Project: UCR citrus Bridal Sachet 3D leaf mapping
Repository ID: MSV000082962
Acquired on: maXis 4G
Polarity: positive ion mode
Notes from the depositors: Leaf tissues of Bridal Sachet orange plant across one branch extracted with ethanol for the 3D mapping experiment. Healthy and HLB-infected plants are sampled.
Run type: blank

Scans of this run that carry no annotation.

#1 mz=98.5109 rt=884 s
strong (>30%): 96.0082 87.0034
medium (5-30%): 95.0091 97.0108 88.0052 88.9516

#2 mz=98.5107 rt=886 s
strong (>30%): 87.0030 96.0088 88.0037
medium (5-30%): 90.0287 87.0224 97.0083 77.9961

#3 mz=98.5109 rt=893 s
strong (>30%): 96.0074 87.0034
medium (5-30%): 90.9464 77.9955 90.0137 75.9231
weak (<5%): 88.9495 87.1084 86.9155

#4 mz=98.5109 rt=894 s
strong (>30%): 96.0082 87.0027
medium (5-30%): 86.0050 77.9966 90.9472 95.0123 94.9999
weak (<5%): 88.9471

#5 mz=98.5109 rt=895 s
strong (>30%): 96.0076 87.0021
medium (5-30%): 90.9445 95.0049 78.0168 97.0082

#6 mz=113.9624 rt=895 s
strong (>30%): 113.9626
medium (5-30%): 90.9471 108.9578
weak (<5%): 74.9370 100.9475 89.9482 94.0066 90.9240 93.9456 110.9620

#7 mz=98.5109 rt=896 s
strong (>30%): 87.0026 96.0066
medium (5-30%): 90.9462 90.0051 96.9862 95.9410 82.9923
weak (<5%): 88.0036 87.0359 87.1146

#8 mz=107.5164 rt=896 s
strong (>30%): 86.0058 104.0125 95.0077
medium (5-30%): 93.0185

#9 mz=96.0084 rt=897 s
strong (>30%): 87.0034 96.0087
medium (5-30%): 86.0057 77.9998
weak (<5%): 88.0040 78.9971 90.9463 93.0302

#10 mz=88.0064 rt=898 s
strong (>30%): 77.9973 86.0046 88.0033
medium (5-30%): 77.0014 84.0074 78.9998

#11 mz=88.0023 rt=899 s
strong (>30%): 77.9988
medium (5-30%): 78.9963 86.0041 81.9337 76.8945
